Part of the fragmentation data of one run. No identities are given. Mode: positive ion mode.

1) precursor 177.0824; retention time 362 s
   Product m/z        rel_int
       105.033            999
       105.069             71
       106.036            288
       115.003             57
       117.930             47
       123.042            618
       129.022             49
       158.009             62
       161.087             49
       173.045             52

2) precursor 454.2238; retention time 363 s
   Product m/z        rel_int
       105.033            261
       114.088             48
       115.075            253
       123.036             76
       177.090            999
       178.092            171
       189.142             61
       195.108             55
       214.149             57
       215.020             55
       243.117             48
       257.127             48
       264.011             55
       315.175            249
       340.112             57
       342.102             48
       377.193            196
       419.275             57

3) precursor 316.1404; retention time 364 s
   Product m/z        rel_int
       105.033            162
       177.089            999
       178.093            142

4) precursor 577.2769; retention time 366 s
   Product m/z        rel_int
       105.032            282
       106.036             46
       111.043            102
       123.043             72
       177.089            999
       178.093             75
       255.157             44
       256.159             44
       377.195            157

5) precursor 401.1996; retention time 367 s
   Product m/z        rel_int
       101.059            238
       105.033            236
       111.043            341
       129.053             77
       147.066             63
       163.075            330
       164.075             47
       165.086             42
       166.086             44
       183.101            124
       201.110            999
       202.113            157
       203.124             52
       219.115             59
       247.139             61
       255.159            201
       273.165            117
       274.174             59

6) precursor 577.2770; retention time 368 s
   Product m/z        rel_int
       105.032            314
       111.040            142
       112.046             58
       124.050             58
       137.093             63
       163.075             61
       177.089            999
       178.092            221
       225.082             61
       255.155            112
       275.066             58
       309.135             63
       317.132            119
       318.131             71
       365.132             74
       377.191            335
       378.191            137
       397.369             68

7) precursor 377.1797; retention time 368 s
   Product m/z        rel_int
       105.031            675
       109.101            158
       111.042            296
       155.973            152
       163.071            544
       173.118            158
       177.090            999
       183.113            186
       204.147            152
       223.144            152
       260.026            158
       279.156            145
       311.068            145
       313.998            145
       316.002            193
       319.068            138
       328.066            200
       370.046            138

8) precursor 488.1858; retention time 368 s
   Product m/z        rel_int
       105.032             74
       177.090             60
       226.083             55
       257.067             75
       275.077             99
       317.132            999
       318.133            129
       385.114             40
       457.173            209
       458.178             41

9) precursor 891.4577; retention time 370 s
   Product m/z        rel_int
       111.042            403
       129.054            506
       183.102            243
       201.110            999
       202.111            214
       255.159            152
       273.169            629
       274.168            160
       401.216            350
       402.220            214
       473.271            481
       474.273            201
       601.320            390
       673.383            341
       801.426            592
       802.431            177
       873.478            407
       874.483            415

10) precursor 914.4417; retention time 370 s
   Product m/z        rel_int
       105.034            412
       151.112            492
       171.102            412
       201.109            999
       219.021            492
       244.048            476
       317.288            397
       320.120            444
       423.191            555
       437.253            428
       441.210            888
       495.249            428
       496.298            397
       603.454            397
       621.234            428
       622.290            428
       641.313            555
       695.361            999

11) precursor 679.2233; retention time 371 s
   Product m/z        rel_int
       335.213             42
       337.102            386
       337.197             52
       338.108             85
       339.104             49
       365.135            999
       366.138            258
       367.139             59
       367.241             67

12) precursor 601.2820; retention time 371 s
   Product m/z        rel_int
       105.033            292
       111.043            197
       129.053            138
       144.077            133
       149.057            207
       150.137            181
       163.071            510
       191.107            149
       201.114            532
       261.107            165
       365.135            999
       366.137            399
       367.295            138
       401.215            292
       419.738            165
       504.195            138
       578.014            138
       598.292            170

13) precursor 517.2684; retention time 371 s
   Product m/z        rel_int
        94.872            444
       121.101            555
       131.083            444
       133.093            518
       138.955            518
       206.060            444
       213.113            536
       227.126            999
       243.164            592
       245.137            610
       273.173            481
       301.110            500
       311.252            462
       329.207            574
       370.685            536
       423.146            444
       482.355            703
       483.283            444

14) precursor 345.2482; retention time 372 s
   Product m/z        rel_int
       105.032            284
       111.044             46
       129.054            196
       163.074            999
       164.078            126
       255.195             78

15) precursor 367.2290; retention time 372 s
   Product m/z        rel_int
       365.135            999

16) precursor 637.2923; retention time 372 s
   Product m/z        rel_int
       163.074            133
       177.090            165
       184.073            186
       281.176            143
       319.191            335
       337.102            999
       337.205            149
       338.105            266
       341.174            143
       360.192            170
       361.139            133
       365.129            468
       366.142            186
       367.244            170
       617.365            266
       618.343            149
       634.366            191
       635.333            197

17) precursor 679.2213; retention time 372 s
   Product m/z        rel_int
       337.102            564
       338.106            161
       365.134            999
       366.138            189
       367.138             45
       367.243            167
       387.180             55

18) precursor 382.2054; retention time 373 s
   Product m/z        rel_int
       105.032            253
       111.040             69
       147.114             49
       171.099             45
       177.090            999
       178.093            120
       243.157            233

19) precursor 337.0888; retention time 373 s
   Product m/z        rel_int
       133.075             77
       137.035             64
       139.016             73
       149.018             73
       163.110             70
       173.097             67
       185.130             70
       193.047             77
       223.198             67
       237.150             89
       277.183             83
       295.164             96
       297.039             67
       311.250             80
       319.061             70
       321.227             64
       334.336             67
       335.125            999

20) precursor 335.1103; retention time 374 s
   Product m/z        rel_int
       105.034            327
       121.027            144
       123.113            163
       125.133            176
       149.018            163
       149.059            999
       150.062            601
       167.102            170
       169.118            150
       191.022            176
       197.010            150
       217.078            222
       229.099            163
       274.179            183
       295.169            183
       318.241            163
       332.328            215
       333.206            170

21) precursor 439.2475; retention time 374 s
   Product m/z        rel_int
        93.070            925
       101.058            925
       138.098            777
       168.019            851
       177.089            814
       179.096            851
       200.175            851
       202.172            962
       215.203            999
       219.948            851
       233.062            814
       251.159            925
       337.663            814
       339.159            888
       369.136            888
       374.338            851
       399.182            814
       432.807            962

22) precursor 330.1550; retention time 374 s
   Product m/z        rel_int
        91.055            241
       105.033            514
       115.050             71
       119.088             68
       121.028             77
       149.021            285
       149.057            999
       150.060             95
       177.084            113
       183.177             71
       205.083            146
       223.129             95
       231.060             71
       244.082             68
       255.148             95
       281.116             68
       286.279             98
       296.131             74

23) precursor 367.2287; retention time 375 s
   Product m/z        rel_int
       365.134            999

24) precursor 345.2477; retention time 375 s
   Product m/z        rel_int
       101.057            151
       105.031            443
       106.035             60
       111.043            189
       127.146             61
       129.053            465
       130.057             42
       147.064            135
       163.073            999
       164.076            229
       255.194             60
       302.141             63
       311.218             61
       326.340             70

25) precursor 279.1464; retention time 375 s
   Product m/z        rel_int
       121.028            127
       149.022            999
       150.026            105
       151.108             53

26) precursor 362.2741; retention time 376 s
   Product m/z        rel_int
       101.059             58
       105.032            268
       111.043             50
       129.053            361
       147.064            118
       163.074            999
       164.077            123
       255.194            171
       256.198             48
       273.204             61
       327.246             48

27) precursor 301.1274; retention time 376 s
   Product m/z        rel_int
       105.034            164
       123.038            140
       123.113            140
       124.114            129
       125.049            134
       133.018            140
       136.117            134
       155.058            134
       167.036            129
       177.090            999
       178.093            245
       179.094            222
       208.106            158
       238.060            134
       245.076            129
       261.111            129
       285.244            129
       285.274            134

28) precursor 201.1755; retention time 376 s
   Product m/z        rel_int
        89.058             83
        95.084            123
        97.099            120
       101.056             98
       103.073            999
       109.100            126
       114.973             86
       117.090            784
       121.083             86
       121.099            132
       131.105            240
       132.110            154
       139.109            166
       145.120            354
       160.142            141
       163.146            234
       180.050             92
       181.161            135

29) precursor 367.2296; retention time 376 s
   Product m/z        rel_int
       365.136            999

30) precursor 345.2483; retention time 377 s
   Product m/z        rel_int
       105.032            285
       106.034             46
       111.043             85
       129.053            146
       163.074            999
       164.077            185
       177.089             44
       205.121             45
       257.140             48
       273.208             43
       326.337             66

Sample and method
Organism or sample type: Homo sapiens
MS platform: maXis
Material: skin swab
Study: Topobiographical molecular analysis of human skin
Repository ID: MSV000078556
